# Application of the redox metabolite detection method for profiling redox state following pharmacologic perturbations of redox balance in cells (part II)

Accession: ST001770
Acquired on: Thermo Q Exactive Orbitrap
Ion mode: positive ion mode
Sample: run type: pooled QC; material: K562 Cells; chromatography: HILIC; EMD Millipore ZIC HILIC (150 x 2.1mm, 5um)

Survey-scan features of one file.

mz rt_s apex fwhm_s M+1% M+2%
190.012 402 3.9e4 13 - -
73.065 402 3.6e4 15 - -
224.164 402 3.4e4 18 - -
340.267 404 2.0e5 61 - -
261.144 404 1.7e5 15 - -
212.032 404 5.5e4 37 - -
164.930 404 5.0e4 42 - -
105.074 404 4.4e4 11 - -
166.975 404 4.3e4 26 - -
154.134 404 4.1e4 37 - -
198.123 404 3.8e4 20 - -
488.300 404 3.7e4 26 - -
333.334 404 3.7e4 15 - -
157.170 404 3.7e4 37 - -
478.388 404 3.5e4 13 - -
217.068 406 7.6e4 22 - -
429.278 406 4.2e4 33 - -
203.052 406 4.1e4 13 - -
253.179 406 3.8e4 39 - -
182.048 408 2.9e5 18 - -
187.107 408 2.3e5 24 - -
90.091 408 1.6e5 22 - -
177.091 408 4.9e4 35 - -
280.104 408 3.9e4 9 - -
245.149 408 3.7e4 9 - -
130.086 411 2.6e5 18 - -
204.030 411 6.1e4 11 - -
216.030 411 5.3e4 15 - -
177.054 411 4.4e4 44 - -
283.174 411 4.3e4 33 - -
176.037 411 4.2e4 18 - -
171.089 411 3.9e4 15 - -
316.187 411 3.9e4 11 - -
91.054 411 3.9e4 24 - -
308.006 411 3.7e4 7 - -
162.050 413 3.2e5 15 - -
282.083 413 2.2e5 13 - -
202.042 413 1.4e5 18 - -
222.108 413 1.4e5 18 - -
376.058 413 8.3e4 18 - -
221.074 413 7.2e4 20 - -
336.325 413 5.9e4 59 - -
280.149 413 5.7e4 15 - -
320.142 413 5.6e4 9 - -
374.213 413 5.0e4 9 - -
243.965 413 4.3e4 24 - -
787.601 413 4.2e4 20 - -
102.091 413 3.9e4 44 - -
183.101 413 3.7e4 35 - -
257.074 415 3.6e5 15 - -
115.123 415 3.1e5 87 - -
194.048 415 2.9e5 28 - -
273.048 415 1.9e5 13 - -
244.078 415 1.5e5 20 - -
356.217 415 1.5e5 11 - -
244.094 415 1.5e5 13 - -
77.091 415 1.2e5 11 - -
301.110 415 9.5e4 11 - -
298.160 415 7.5e4 11 - -
411.285 415 7.3e4 11 - -
142.948 415 6.6e4 28 - -
212.084 415 6.4e4 18 - -
474.378 415 5.8e4 57 - -
399.346 415 5.7e4 70 - -
373.137 415 5.6e4 15 - -
319.108 415 5.5e4 9 - -
374.043 415 5.2e4 9 - -
250.188 415 4.8e4 50 - -
144.102 415 4.8e4 9 - -
260.052 415 4.3e4 11 - -
182.190 415 4.2e4 15 - -
183.160 415 4.1e4 22 - -
451.302 415 4.0e4 18 - -
174.992 415 3.9e4 9 - -
160.097 415 3.8e4 13 - -
197.153 415 3.8e4 20 - -
181.122 415 3.7e4 15 - -
546.399 415 3.6e4 26 - -
410.185 415 3.6e4 31 - -
286.212 415 3.5e4 13 - -
186.196 415 3.5e4 26 - -
175.022 417 1.1e5 11 - -
146.081 417 6.7e4 15 - -
153.040 417 5.9e4 13 - -
238.086 417 5.8e4 13 - -
268.014 417 5.4e4 13 - -
352.320 417 4.2e4 11 - -
289.248 417 4.0e4 13 - -
237.052 417 4.0e4 13 - -
127.050 419 1.9e5 11 - -
358.233 419 9.6e4 59 - -
448.085 419 6.1e4 15 - -
197.004 419 5.4e4 11 - -
220.040 419 4.9e4 18 - -
118.122 419 4.6e4 13 - -
102.055 419 3.7e4 13 - -
253.179 419 3.4e4 11 - -
120.065 422 1.6e5 22 - -
174.997 422 1.5e5 33 - -
170.117 422 8.9e4 17 - -
175.071 422 6.5e4 11 - -
141.138 422 5.6e4 17 - -
111.055 422 3.7e4 13 - -
196.979 424 7.2e4 9 - -
164.067 424 5.8e4 53 - -
143.081 424 5.6e4 15 - -
287.221 424 4.9e4 13 - -
225.196 424 4.6e4 35 - -
200.164 424 3.9e4 48 - -
244.117 424 3.8e4 22 - -
299.118 426 4.1e5 20 - -
119.085 426 1.2e5 26 - -
234.185 426 1.1e5 169 - -
310.175 426 9.0e4 22 - -
238.180 426 6.0e4 68 - -
290.268 426 5.1e4 28 - -
277.179 426 4.8e4 9 - -
146.980 428 1.8e5 226 - -
217.118 428 1.3e5 26 - -
154.134 428 7.2e4 81 - -
211.169 428 4.8e4 39 - -
285.181 428 4.3e4 11 - -
476.393 428 3.9e4 33 - -
214.180 428 3.6e4 11 - -
135.080 428 3.6e4 11 - -
213.059 430 2.3e5 13 - -
786.161 430 2.2e5 17 - -
171.138 430 1.9e5 262 - -
250.999 430 1.6e5 258 - -
200.027 430 1.5e5 20 - -
409.268 430 1.3e5 17 - -
179.106 430 1.1e5 256 - -
229.033 430 1.0e5 9 - -
330.008 430 9.7e4 171 - -
212.105 430 9.6e4 17 - -
166.107 430 9.4e4 9 - -
532.384 430 8.8e4 135 - -
100.076 430 8.2e4 24 - -
378.996 430 7.3e4 11 - -
123.117 430 5.9e4 39 - -
150.026 430 5.8e4 13 - -
684.200 430 5.7e4 48 - -
116.103 433 4.1e5 9 - -
331.001 433 2.9e5 265 - -
116.061 433 2.6e5 9 - -
192.074 433 2.5e5 22 - -
371.121 433 2.4e5 13 - -
445.164 433 2.2e5 22 - -
406.125 433 2.1e5 11 - -
434.124 433 2.0e5 9 - -
462.146 433 1.8e5 256 - -
75.075 433 1.7e5 13 - -
234.982 433 1.6e5 39 - -
372.026 433 1.6e5 13 - -
82.014 433 1.6e5 81 - -
320.181 433 1.6e5 15 - -
313.143 433 1.6e5 254 - -
83.060 433 1.5e5 87 - -
294.129 433 1.3e5 11 - -
245.149 433 1.2e5 15 - -
236.997 433 1.2e5 15 - -
337.071 433 1.1e5 9 - -
446.069 433 1.1e5 24 - -
216.066 433 1.1e5 20 - -
235.169 433 1.1e5 248 - -
140.068 433 9.7e4 11 - -
400.243 433 8.3e4 83 - -
310.106 433 7.9e4 11 - -
147.091 433 7.7e4 68 - -
256.175 433 6.6e4 68 - -
390.147 435 4.1e5 11 - -
384.143 435 3.8e5 9 - -
231.133 435 3.5e5 13 - -
354.201 435 3.0e5 13 - -
253.115 435 2.6e5 11 - -
177.127 435 2.4e5 265 - -
162.998 435 2.3e5 66 - -
220.093 435 2.3e5 17 - -
582.272 435 1.7e5 33 - -
374.042 435 1.6e5 11 - -
610.181 435 1.6e5 24 - -
412.129 435 1.5e5 11 - -
100.112 435 1.3e5 85 - -
275.084 435 1.2e5 11 - -
501.388 435 1.2e5 9 - -
121.081 435 1.1e5 13 - -
195.101 435 1.0e5 187 - -
111.092 435 8.6e4 17 - -
778.512 435 8.3e4 11 - -
192.138 435 7.8e4 85 - -
187.107 435 6.8e4 9 - -
157.097 435 6.5e4 9 - -
212.143 435 6.5e4 17 - -
234.070 435 6.1e4 9 - -
219.018 435 5.7e4 13 - -
425.286 435 4.3e4 13 - -
116.104 437 3.8e5 17 - -
158.092 437 3.7e5 13 - -
116.079 437 2.8e5 11 - -
252.048 437 2.7e5 26 - -
189.123 437 2.4e5 15 - -
211.105 437 2.1e5 13 - -
433.330 437 2.1e5 265 - -
228.086 437 1.7e5 17 - -
178.122 437 1.2e5 50 - -
167.106 437 7.6e4 13 - -
498.280 437 7.1e4 11 - -
238.180 437 6.5e4 74 - -
171.099 437 6.1e4 13 - -
160.097 439 1.5e5 15 - -
186.160 439 1.1e5 13 - -
172.096 439 1.0e5 48 - -
227.175 439 9.3e4 68 - -
394.940 439 8.6e4 11 - -
360.361 439 8.2e4 37 - -
263.146 439 7.7e4 35 - -
782.562 439 6.8e4 13 - -
383.217 439 6.0e4 11 - -
300.201 439 5.7e4 24 - -
226.159 439 5.5e4 46 - -
352.972 439 5.4e4 15 - -
575.129 441 3.2e5 13 34 -
193.094 441 3.2e5 24 - -
363.089 441 1.9e5 13 - -
285.057 441 1.4e5 15 - -
172.152 441 1.1e5 178 - -
172.169 441 8.2e4 81 - -
381.179 441 7.1e4 11 - -
434.333 441 7.1e4 37 - -
482.403 441 6.4e4 13 - -
343.233 443 3.6e5 17 - -
437.132 443 2.6e5 13 - -
236.072 443 2.1e5 24 - -
220.037 443 2.0e5 13 - -
209.068 443 1.6e5 26 - -
219.097 443 9.9e4 13 - -
118.065 443 9.2e4 15 - -
182.092 443 7.9e4 9 - -
242.018 443 7.7e4 13 - -
137.059 443 7.6e4 11 - -
245.065 443 7.5e4 20 - -
171.089 443 7.1e4 11 - -
336.325 443 6.8e4 11 - -
438.037 443 6.6e4 11 - -
121.039 443 6.5e4 57 - -
126.102 443 6.3e4 11 - -
399.346 443 6.3e4 70 - -
191.105 443 5.7e4 11 - -
149.060 443 5.6e4 20 - -
188.101 446 3.7e5 13 - -
263.075 446 2.3e5 24 - -
174.085 446 2.0e5 17 - -
145.099 446 1.9e5 13 - -
121.065 446 1.6e5 13 - -
183.078 446 1.5e5 33 - -
429.100 446 1.5e5 13 - -
277.088 446 9.9e4 15 - -
245.076 446 9.7e4 13 - -
308.133 446 8.5e4 16 - -
171.074 446 7.5e4 9 - -
436.341 446 7.4e4 63 - -
142.096 446 7.3e4 9 - -
365.206 446 7.1e4 24 - -
125.036 446 7.1e4 78 - -
193.143 446 5.6e4 24 - -
117.091 446 5.2e4 24 - -
283.174 446 4.8e4 11 - -
260.020 446 4.8e4 13 - -
240.180 446 4.7e4 11 - -
130.067 446 4.6e4 9 - -
324.216 446 4.4e4 26 - -
170.129 446 4.1e4 17 - -
364.135 446 4.1e4 13 - -
159.168 446 3.6e4 24 - -
175.057 448 2.9e5 13 - -
261.054 448 7.6e4 13 - -
460.268 448 5.7e4 39 - -
207.159 448 5.2e4 17 - -
128.070 448 4.9e4 31 - -
191.110 448 4.9e4 13 - -
86.096 448 4.1e4 17 - -
120.065 450 6.0e4 24 - -
150.998 450 4.9e4 11 - -
273.107 450 3.6e4 9 - -
285.069 450 3.6e4 9 - -
148.097 452 2.2e5 17 - -
248.026 452 1.8e5 17 - -
257.152 452 5.0e4 15 - -
244.042 452 4.7e4 13 - -
153.091 452 4.5e4 22 - -
212.164 452 4.1e4 13 - -
276.144 454 9.7e4 13 - -
152.128 454 8.3e4 70 - -
189.087 454 7.3e4 15 - -
212.105 454 6.9e4 9 - -
224.058 454 5.6e4 17 - -
161.092 454 5.5e4 13 - -
154.086 454 5.1e4 17 - -
177.148 454 4.8e4 13 - -
101.060 454 4.1e4 11 - -
403.304 454 4.0e4 9 - -
185.165 456 5.0e4 11 - -
149.117 456 4.9e4 20 - -
417.208 456 4.5e4 11 - -
174.992 456 4.2e4 9 - -
168.946 456 4.0e4 11 - -
139.018 456 3.9e4 15 - -
162.104 459 2.2e5 11 - -
184.181 459 8.0e4 46 - -
196.979 459 6.0e4 22 - -
150.026 459 5.3e4 22 - -
482.404 459 4.9e4 50 - -
234.917 459 4.7e4 15 - -
141.091 459 4.5e4 24 - -
290.268 459 4.3e4 17 - -
213.159 459 3.9e4 11 - -
278.202 459 3.8e4 15 - -
384.402 459 3.6e4 11 - -
162.119 461 3.1e5 11 - -
162.118 461 1.8e5 9 - -
208.169 461 1.2e5 252 - -
233.063 461 1.2e5 20 - -
162.057 461 8.2e4 11 - -
102.091 461 6.4e4 39 - -
186.944 461 6.3e4 11 - -
684.200 461 6.1e4 11 - -
168.147 461 5.6e4 39 - -
100.076 461 5.5e4 24 - -
143.106 461 5.5e4 15 - -
463.146 461 5.4e4 52 - -
153.040 461 5.2e4 9 - -
350.325 461 5.1e4 13 - -
538.163 461 4.9e4 9 - -
550.216 461 4.4e4 9 - -
286.212 461 4.3e4 11 - -
277.179 461 4.0e4 13 - -
166.975 461 3.9e4 9 - -
128.953 463 4.6e5 33 - -
163.109 463 2.0e5 13 - -
144.927 463 8.4e4 33 - -
611.182 463 5.6e4 24 - -
447.346 463 5.1e4 61 - -
171.099 463 5.1e4 15 - -
164.930 463 4.6e4 17 - -
358.294 463 4.5e4 17 - -
156.029 463 4.4e4 37 - -
278.011 463 4.1e4 13 - -
612.180 463 3.7e4 11 - -
252.008 463 3.5e4 11 - -
229.235 463 3.4e4 9 - -
97.991 465 1.2e5 124 - -
250.187 465 5.6e4 9 - -
364.136 465 4.7e4 28 - -
392.192 465 4.7e4 9 - -
100.024 465 4.5e4 20 - -
344.227 465 3.8e4 17 - -
236.014 467 2.3e5 28 - -
162.120 467 1.9e5 13 - -
197.975 467 6.2e4 15 - -
112.076 467 3.9e4 13 - -
207.174 467 3.7e4 31 - -
810.131 470 3.4e5 15 27 -
385.128 470 2.3e5 15 - -
192.978 470 8.0e4 24 - -
126.055 470 6.0e4 72 - -
198.982 470 5.9e4 22 - -
256.175 470 5.1e4 28 - -
253.179 470 4.6e4 33 - -
198.089 472 4.0e5 13 - -
213.123 472 2.3e5 15 - -
202.082 472 2.2e5 13 - -
213.063 472 1.3e5 13 - -
147.022 472 1.3e5 24 - -
89.034 472 9.6e4 11 - -
230.006 472 7.1e4 79 - -
445.164 472 6.8e4 15 - -
129.066 472 6.0e4 15 - -
832.107 472 4.8e4 11 - -
184.045 472 3.9e4 11 - -
177.148 472 3.4e4 11 - -
219.026 474 4.0e5 17 - -
193.094 474 3.1e5 13 - -
156.102 474 2.7e5 13 - -
277.089 474 2.5e5 15 - -
198.097 474 2.5e5 15 - -
145.049 474 2.4e5 13 - -
127.039 474 1.7e5 15 - -
85.028 474 1.4e5 15 - -
204.086 474 1.2e5 61 - -
414.139 474 1.2e5 13 - -
316.187 474 1.1e5 20 - -
624.170 474 1.1e5 11 - -
405.569 474 9.9e4 15 - -
192.074 474 8.7e4 15 - -
244.066 474 8.5e4 20 - -
244.078 474 8.3e4 20 - -
413.083 474 7.5e4 13 - -
177.001 474 7.1e4 17 - -
146.160 474 6.9e4 9 - -
216.066 474 6.5e4 9 - -
